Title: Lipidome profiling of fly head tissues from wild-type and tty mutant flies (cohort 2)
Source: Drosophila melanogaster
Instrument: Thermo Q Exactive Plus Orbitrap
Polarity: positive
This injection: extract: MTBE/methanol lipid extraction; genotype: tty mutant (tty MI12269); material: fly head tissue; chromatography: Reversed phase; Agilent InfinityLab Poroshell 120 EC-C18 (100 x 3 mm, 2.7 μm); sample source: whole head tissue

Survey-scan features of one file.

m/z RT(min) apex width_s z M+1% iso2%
635.463 13.69 2.0e5 9 1 61 -
463.375 13.69 2.0e5 11 - - -
497.446 13.69 1.9e5 7 - - -
548.528 13.69 1.5e5 3 - - -
861.703 13.69 1.5e5 8 - - -
791.681 13.69 1.5e5 11 - - -
602.508 13.70 1.8e5 12 - - -
799.603 13.70 1.6e5 10 - - -
548.514 13.70 1.6e5 16 - - -
773.542 13.71 1.6e5 5 - - -
578.494 13.71 1.5e5 5 - - -
639.639 13.71 1.5e5 12 - - -
592.565 13.71 1.2e5 4 - - -
585.448 13.72 5.3e5 8 1 57 -
714.542 13.72 3.6e5 10 1 63 -
547.432 13.72 3.5e5 21 - - -
577.503 13.72 3.1e5 4 - - -
601.490 13.72 1.3e5 9 - - -
577.490 13.72 1.2e5 6 - - -
591.946 13.72 1.1e5 4 - - -
551.407 13.73 3.9e5 6 - - -
309.226 13.73 2.3e5 4 - - -
772.076 13.73 1.6e5 7 - - -
576.474 13.73 1.5e5 10 - - -
521.511 13.74 3.5e5 11 1 33 -
372.318 13.74 2.1e5 19 - - -
573.448 13.75 8.3e5 9 1 36 -
612.179 13.75 8.1e5 10 1 40 -
441.297 13.75 2.8e5 11 - - -
714.559 13.75 2.7e5 9 - - -
459.423 13.75 1.9e5 6 - - -
1074.895 13.75 1.9e5 9 - - -
579.504 13.75 1.0e5 8 - - -
749.586 13.75 4.9e5 16 - - -
805.641 13.75 4.4e5 11 1 46 -
1098.959 13.75 2.2e5 6 1 70 -
469.328 13.75 1.5e5 9 - - -
532.508 13.75 1.1e5 10 - - -
332.330 13.75 1.1e5 11 - - -
611.463 13.76 7.3e5 9 - - -
550.217 13.76 2.5e5 9 - - -
552.410 13.76 1.3e5 6 - - -
308.279 13.76 1.2e5 31 - - -
472.435 13.76 1.0e5 5 - - -
577.518 13.77 5.3e5 9 1 38 -
813.275 13.77 4.9e5 8 - - -
706.537 13.77 3.5e5 12 - - -
585.527 13.77 3.1e5 9 - - -
625.623 13.77 3.0e5 5 - - -
1073.891 13.77 2.9e5 6 - - -
313.273 13.77 2.3e5 9 - - -
564.457 13.77 1.8e5 7 - - -
578.507 13.77 1.8e5 11 - - -
482.404 13.77 1.4e5 11 - - -
614.179 13.77 1.3e5 3 - - -
327.007 13.77 1.2e5 25 - - -
819.373 13.78 7.9e5 9 1 45 -
724.524 13.78 7.2e5 9 1 51 -
834.373 13.78 7.0e5 11 1 40 -
819.656 13.78 3.7e5 11 1 52 -
756.493 13.78 3.1e5 10 1 55 -
548.523 13.78 2.0e5 17 - - -
580.565 13.78 1.7e5 12 - - -
805.357 13.78 1.6e5 10 - - -
746.595 13.78 1.4e5 7 - - -
643.451 13.78 1.3e5 8 - - -
315.174 13.78 1.3e5 12 - - -
700.571 13.78 1.2e5 6 - - -
326.253 13.78 1.0e5 5 - - -
626.570 13.79 4.7e5 8 1 39 -
388.341 13.79 1.9e5 11 - - -
642.478 13.79 1.5e5 8 - - -
878.300 13.79 1.2e5 8 - - -
584.524 13.80 5.9e5 8 - - -
1099.907 13.80 4.2e5 7 1 66 -
713.557 13.80 4.1e5 10 - - -
540.534 13.80 3.6e5 9 - - -
612.466 13.80 3.1e5 10 - - -
690.262 13.80 2.6e5 9 - - -
796.581 13.80 2.5e5 7 1 70 -
562.518 13.80 2.5e5 9 - - -
803.562 13.80 2.1e5 7 - - -
533.456 13.80 1.8e5 18 - - -
707.540 13.80 1.6e5 12 - - -
399.346 13.80 1.1e5 16 - - -
569.380 13.81 3.8e5 11 - - -
603.508 13.81 3.2e5 4 - - -
634.503 13.81 2.6e5 10 - - -
540.493 13.81 1.3e5 4 - - -
814.273 13.81 1.3e5 7 - - -
356.279 13.81 1.1e5 34 - - -
793.349 13.81 5.4e5 10 - - -
339.289 13.82 3.1e5 19 - - -
697.364 13.82 2.4e5 8 1 43 -
776.605 13.82 2.2e5 15 - - -
873.703 13.82 1.6e5 6 - - -
725.556 13.82 1.6e5 16 - - -
774.550 13.82 1.4e5 7 2 133 -
1101.914 13.82 1.2e5 10 - - -
785.084 13.82 1.0e5 8 - - -
539.466 13.83 8.1e5 10 1 40 -
544.493 13.83 5.7e5 11 1 37 -
578.425 13.83 3.3e5 9 - - -
549.448 13.83 3.1e5 7 - - -
570.384 13.83 1.7e5 7 - - -
798.604 13.83 1.3e5 4 - - -
541.537 13.85 1.4e5 10 - - -
845.673 13.86 6.3e5 11 - - -
1125.923 13.86 3.5e5 7 1 86 40
824.555 13.86 2.5e5 11 1 51 -
833.664 13.86 1.4e5 10 - - -
890.584 13.86 1.4e5 16 - - -
534.459 13.86 1.2e5 11 - - -
770.603 13.87 6.3e5 14 - - -
603.519 13.87 4.1e5 6 - - -
587.522 13.87 2.9e5 3 - - -
783.512 13.87 2.2e5 17 - - -
847.679 13.87 1.3e5 7 - - -
528.461 13.87 1.2e5 15 - - -
597.485 13.87 1.2e5 4 - - -
648.519 13.87 1.1e5 10 - - -
640.586 13.87 1.2e5 17 - - -
548.402 13.88 6.2e5 11 1 28 -
789.519 13.88 2.1e5 17 - - -
537.535 13.88 2.0e5 6 - - -
717.580 13.88 1.9e5 6 - - -
813.618 13.88 1.8e5 13 - - -
550.452 13.88 1.1e5 10 - - -
638.571 13.88 1.1e5 5 - - -
829.677 13.89 7.7e5 13 1 60 -
748.564 13.89 4.3e5 11 - - -
832.660 13.89 4.1e5 11 - - -
782.508 13.89 4.1e5 15 - - -
846.676 13.89 3.5e5 12 - - -
594.508 13.89 3.1e5 11 - - -
720.588 13.89 1.7e5 8 - - -
788.059 13.89 1.3e5 7 - - -
591.946 13.89 1.0e5 7 - - -
305.251 13.90 1.1e5 48 - - -
610.540 13.91 5.3e5 9 - - -
565.482 13.91 4.8e5 10 - - -
603.534 13.91 4.2e5 12 1 48 17
771.608 13.91 3.6e5 11 1 27 -
509.456 13.91 2.7e5 10 - - -
604.526 13.91 2.3e5 5 1 30 -
549.478 13.91 1.7e5 11 - - -
603.437 13.92 7.2e5 13 1 36 -
788.516 13.92 4.2e5 16 - - -
652.586 13.92 3.5e5 11 - - -
312.261 13.92 3.0e5 11 - - -
552.534 13.92 2.9e5 10 1 36 -
812.614 13.92 2.6e5 10 - - -
800.615 13.92 2.3e5 11 - - -
738.559 13.92 1.4e5 7 - - -
599.464 13.92 1.3e5 12 - - -
590.473 13.92 1.3e5 9 - - -
790.554 13.92 1.2e5 7 - - -
635.507 13.92 1.2e5 9 - - -
600.467 13.94 1.1e5 18 - - -
736.607 13.94 1.1e5 6 - - -
548.475 13.94 8.1e5 11 - - -
831.657 13.94 7.0e5 11 - - -
589.470 13.94 6.3e5 12 - - -
897.294 13.94 5.1e5 9 - - -
1151.938 13.94 2.7e5 10 1 87 -
540.493 13.94 2.0e5 3 - - -
583.548 13.94 1.7e5 10 - - -
588.542 13.94 1.6e5 12 - - -
344.157 13.94 1.4e5 17 - - -
754.534 13.95 3.0e5 17 - - -
611.543 13.95 2.7e5 12 - - -
737.556 13.95 2.1e5 16 - - -
934.366 13.95 1.4e5 6 - - -
595.511 13.95 1.2e5 12 - - -
831.684 13.95 1.2e5 9 - - -
438.378 13.95 1.1e5 17 - - -
575.464 13.97 8.8e5 11 1 37 -
716.558 13.97 6.2e5 11 - - -
1177.954 13.97 2.8e5 6 - - -
773.524 13.97 2.3e5 13 - - -
653.453 13.97 2.0e5 11 1 39 -
754.573 13.97 1.3e5 8 - - -
540.995 13.97 1.1e5 7 - - -
535.471 13.98 3.6e5 13 1 45 -
678.542 13.98 3.3e5 11 1 44 -
639.485 13.98 2.5e5 12 - - -
566.485 13.98 2.4e5 11 - - -
598.540 13.98 1.9e5 8 - - -
653.589 13.98 1.5e5 10 - - -
660.555 13.98 1.4e5 11 1 59 -
912.265 13.98 1.4e5 8 - - -
472.435 13.98 1.2e5 17 - - -
700.525 13.98 1.1e5 9 - - -
545.504 13.99 1.3e5 5 - - -
919.367 13.99 1.1e5 10 - - -
586.516 14.00 4.8e5 9 - - -
772.521 14.00 4.5e5 12 - - -
678.602 14.00 3.7e5 8 - - -
1178.957 14.00 1.7e5 6 - - -
791.662 14.00 1.4e5 9 - - -
591.437 14.00 1.0e5 7 - - -
636.556 14.00 7.0e5 7 1 38 -
720.599 14.00 4.1e5 8 - - -
767.518 14.00 1.9e5 6 - - -
572.515 14.00 1.8e5 11 - - -
792.549 14.00 1.7e5 8 - - -
651.638 14.00 1.4e5 7 - - -
604.522 14.00 1.3e5 15 - - -
748.520 14.00 1.2e5 6 - - -
338.107 14.00 1.2e5 7 - - -
683.349 14.00 1.1e5 9 - - -
768.586 14.02 1.3e5 7 - - -
578.550 14.02 1.0e5 5 - - -
573.487 14.03 8.2e5 10 1 41 -
629.453 14.03 7.5e5 9 1 42 -
756.633 14.03 4.9e5 10 - - -
707.405 14.03 4.6e5 9 - - -
736.542 14.03 4.2e5 7 - - -
591.498 14.03 3.7e5 11 1 52 -
778.615 14.03 3.1e5 6 1 61 -
694.495 14.03 1.4e5 7 - - -
692.617 14.03 1.3e5 8 - - -
805.678 14.03 1.3e5 8 - - -
584.560 14.03 1.2e5 8 - - -
1177.006 14.03 1.1e5 4 - - -
893.342 14.03 1.1e5 7 - - -
701.408 14.03 1.0e5 9 - - -
649.550 14.03 1.0e5 10 - - -
326.253 14.03 1.0e5 16 - - -
778.589 14.05 2.2e5 10 - - -
679.605 14.05 1.6e5 9 - - -
546.005 14.05 1.3e5 7 - - -
587.522 14.05 1.1e5 4 - - -
712.361 14.05 1.1e5 6 - - -
708.510 14.06 8.6e5 10 1 51 -
747.606 14.06 3.4e5 8 1 24 -
1179.022 14.06 3.1e5 5 - - -
707.567 14.06 2.8e5 13 - - -
625.235 14.06 2.7e5 6 1 63 -
742.572 14.06 2.5e5 4 - - -
757.636 14.06 2.4e5 8 - - -
721.506 14.06 2.3e5 6 - - -
767.582 14.06 1.8e5 10 - - -
708.409 14.06 1.5e5 10 - - -
1153.005 14.06 1.4e5 5 1 84 -
468.389 14.06 1.3e5 8 - - -
1045.649 14.06 1.2e5 5 - - -
596.587 14.06 1.1e5 7 - - -
743.605 14.06 1.0e5 4 - - -
564.467 14.07 2.7e5 13 - - -
687.441 14.07 1.4e5 8 - - -
428.891 14.07 1.2e5 9 - - -
484.253 14.07 1.2e5 6 - - -
669.533 14.07 1.4e5 5 - - -
779.592 14.07 1.4e5 12 - - -
586.540 14.07 1.2e5 5 - - -
624.235 14.08 5.1e5 12 - - -
1180.025 14.08 2.9e5 5 1 38 -
737.543 14.08 1.9e5 10 - - -
710.517 14.08 1.1e5 6 - - -
590.538 14.09 2.0e5 9 - - -
765.608 14.09 1.4e5 13 - - -
722.505 14.09 1.3e5 10 - - -
377.320 14.09 1.2e5 5 - - -
682.486 14.10 3.2e5 11 1 25 -
812.563 14.10 1.3e5 12 - - -
1155.077 14.10 1.1e5 9 - - -
627.232 14.10 1.1e5 7 - - -
560.515 14.11 1.9e5 9 - - -
1117.336 14.11 1.1e5 13 - - -
605.524 14.11 1.1e5 7 - - -
363.227 14.11 1.0e5 6 - - -
550.546 14.12 2.3e5 9 - - -
590.527 14.13 1.4e5 5 - - -
617.513 14.13 7.4e5 9 1 51 12
589.554 14.13 7.1e5 12 - - -
750.048 14.13 1.6e5 5 - - -
657.476 14.13 1.0e5 8 - - -
356.279 14.13 1.0e5 36 - - -
563.464 14.14 7.4e5 13 - - -
589.535 14.14 7.2e5 9 - - -
653.654 14.14 5.3e5 15 - - -
755.563 14.14 4.6e5 12 - - -
704.617 14.14 4.1e5 13 1 50 -
667.670 14.14 3.2e5 11 1 53 -
1154.074 14.14 1.7e5 10 - - -
526.431 14.14 1.3e5 36 - - -
743.575 14.14 1.3e5 8 - - -
692.558 14.14 1.1e5 7 - - -
729.947 14.14 1.0e5 9 - - -
1179.970 14.15 2.2e5 6 1 79 -
802.346 14.15 1.4e5 11 - - -
847.689 14.15 1.3e5 6 - - -
818.681 14.16 7.3e5 13 - - -
599.502 14.16 4.8e5 10 1 54 -
720.610 14.16 3.0e5 11 - - -
1129.954 14.16 2.5e5 6 1 59 -
592.566 14.16 2.3e5 9 1 59 -
541.482 14.16 1.6e5 10 - - -
741.558 14.16 1.4e5 11 2 103 -
329.004 14.16 1.4e5 4 - - -
607.460 14.16 1.3e5 10 - - -
949.694 14.16 1.3e5 10 - - -
731.199 14.16 1.3e5 11 - - -
361.183 14.16 1.2e5 15 - - -
624.603 14.16 1.0e5 8 - - -
774.537 14.17 8.2e5 21 - - -
1155.022 14.17 6.7e5 8 1 78 44
734.585 14.17 5.4e5 11 - - -
597.528 14.17 5.3e5 12 - - -
768.529 14.17 5.2e5 15 - - -
656.472 14.17 4.7e5 10 - - -
551.494 14.17 4.2e5 10 - - -
598.503 14.17 3.1e5 10 - - -
654.658 14.17 3.1e5 10 - - -
590.558 14.17 2.6e5 11 - - -
648.556 14.17 1.8e5 8 - - -
1117.840 14.17 1.7e5 4 - - -
812.603 14.17 1.5e5 15 - - -
560.539 14.17 1.3e5 12 - - -
625.550 14.17 1.3e5 8 - - -
626.545 14.17 1.3e5 4 - - -
569.504 14.17 1.1e5 7 - - -
637.548 14.18 3.9e5 11 - - -
719.606 14.18 3.8e5 11 - - -
604.505 14.18 1.7e5 8 - - -
776.616 14.18 1.4e5 7 - - -
747.607 14.18 1.4e5 6 - - -
718.633 14.18 1.1e5 6 - - -
662.571 14.19 7.1e5 12 1 51 11
725.396 14.19 6.4e5 12 1 42 -
794.601 14.19 5.9e5 15 1 41 17
568.501 14.19 5.3e5 10 - - -
655.606 14.19 3.7e5 12 1 32 -
815.634 14.19 3.3e5 12 - - -
671.481 14.19 1.9e5 10 1 49 -
640.587 14.19 1.2e5 10 - - -
719.576 14.19 1.1e5 12 - - -
784.322 14.19 1.0e5 6 - - -
613.559 14.20 5.0e5 12 1 27 -
340.292 14.20 2.4e5 13 - - -
569.569 14.20 1.6e5 11 - - -
675.566 14.20 1.4e5 7 - - -
789.546 14.20 1.3e5 4 - - -
775.630 14.20 1.1e5 13 - - -
490.425 14.21 1.4e5 6 - - -
579.497 14.21 1.2e5 10 - - -
606.457 14.22 4.6e5 12 - - -
718.575 14.22 3.9e5 10 - - -
668.617 14.22 2.9e5 17 1 51 -
769.532 14.22 2.7e5 15 - - -
314.276 14.22 2.4e5 13 - - -
819.684 14.22 2.2e5 8 - - -
760.217 14.24 8.4e5 11 1 50 25
814.631 14.24 5.5e5 16 - - -
718.294 14.24 2.9e5 12 - - -
592.489 14.24 1.7e5 10 - - -
770.555 14.24 1.5e5 2 - - -
573.528 14.24 1.5e5 12 - - -
1167.969 14.24 1.5e5 5 - - -
781.554 14.24 1.1e5 19 - - -
654.602 14.25 7.6e5 12 - - -
568.566 14.25 5.0e5 12 - - -
1182.039 14.25 2.8e5 7 1 38 -
562.490 14.25 1.6e5 8 - - -
378.323 14.26 2.3e5 10 - - -
622.539 14.26 5.2e5 16 1 55 -
593.513 14.26 4.9e5 11 - - -
572.524 14.26 4.3e5 11 - - -
775.541 14.26 4.0e5 18 - - -
537.487 14.26 1.7e5 10 - - -
613.548 14.27 3.5e5 10 1 37 -
624.519 14.27 3.3e5 11 - - -
700.251 14.27 3.1e5 11 - - -
561.487 14.27 2.9e5 10 - - -
1181.038 14.27 2.6e5 9 - - -
719.298 14.27 1.4e5 12 - - -
1169.985 14.27 1.4e5 7 1 92 -
704.314 14.27 1.4e5 11 - - -
666.603 14.27 1.4e5 11 - - -
1193.985 14.27 1.1e5 7 - - -
601.479 14.28 4.4e5 14 1 46 -
587.503 14.28 1.0e5 12 - - -
681.621 14.29 3.7e5 9 - - -
627.495 14.29 3.4e5 13 1 52 -
707.578 14.29 2.7e5 13 - - -
577.479 14.29 1.8e5 10 1 42 -
745.591 14.29 1.6e5 15 - - -
651.566 14.29 1.4e5 11 - - -
629.475 14.29 1.1e5 12 - - -
639.575 14.30 4.9e5 10 - - -
701.251 14.30 1.5e5 9 - - -
836.612 14.31 1.3e5 13 1 51 -
691.575 14.31 1.0e5 4 - - -
698.254 14.32 8.8e5 12 1 56 -
680.618 14.32 8.6e5 11 - - -
706.574 14.32 6.3e5 11 - - -
574.555 14.32 4.4e5 10 - - -
563.503 14.32 4.0e5 11 - - -
580.566 14.32 2.2e5 11 - - -
